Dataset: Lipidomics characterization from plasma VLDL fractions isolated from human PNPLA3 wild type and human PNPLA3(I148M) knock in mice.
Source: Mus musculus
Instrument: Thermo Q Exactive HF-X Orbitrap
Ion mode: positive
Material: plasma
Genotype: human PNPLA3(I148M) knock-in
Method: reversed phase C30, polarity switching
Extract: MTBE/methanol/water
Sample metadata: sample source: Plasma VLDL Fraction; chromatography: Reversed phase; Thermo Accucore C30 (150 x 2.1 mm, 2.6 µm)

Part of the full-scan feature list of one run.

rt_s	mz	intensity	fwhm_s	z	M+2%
871	214.0498	1.8e5	16	-	-
872	810.0929	2.8e5	7	-	-
872	805.5757	2.7e5	7	2	-
872	306.0311	2.2e5	7	-	-
872	740.5790	1.7e5	18	-	-
873	797.5910	5.8e5	10	2	-
873	1007.9443	3.8e5	5	-	-
873	786.2008	2.9e5	12	-	-
873	224.9485	2.8e5	9	-	-
873	945.5675	1.6e5	8	-	-
873	325.1982	1.5e5	6	-	-
873	384.3475	1.5e5	9	-	-
874	870.5533	3.1e5	10	-	-
874	341.1934	2.0e5	331	-	-
874	345.1885	1.7e5	80	-	-
874	301.4868	1.5e5	8	-	-
875	412.7775	5.3e5	10	-	-
875	824.5566	3.8e5	10	-	-
875	730.6633	2.8e5	14	-	-
875	787.4947	2.8e5	8	-	-
875	830.6381	2.6e5	5	-	-
875	208.0395	2.5e5	199	-	-
875	875.7572	2.4e5	15	-	-
875	295.2127	1.6e5	10	-	-
875	839.5693	1.5e5	4	-	-
876	739.5730	4.6e5	21	-	-
876	571.4619	3.0e5	351	-	-
876	223.0700	2.7e5	16	-	-
876	214.1801	1.7e5	25	-	-
876	513.4199	1.6e5	113	-	-
876	305.0291	1.4e5	101	-	-
876	759.6726	4.8e5	9	-	-
876	211.0927	2.1e5	155	-	-
876	637.6252	1.9e5	46	-	-
876	667.6625	1.7e5	17	-	-
876	430.3644	1.6e5	8	-	-
877	790.5358	2.3e5	6	1	-
877	470.8069	2.1e5	10	-	-
877	751.6336	2.1e5	12	-	-
877	659.5142	1.8e5	212	-	-
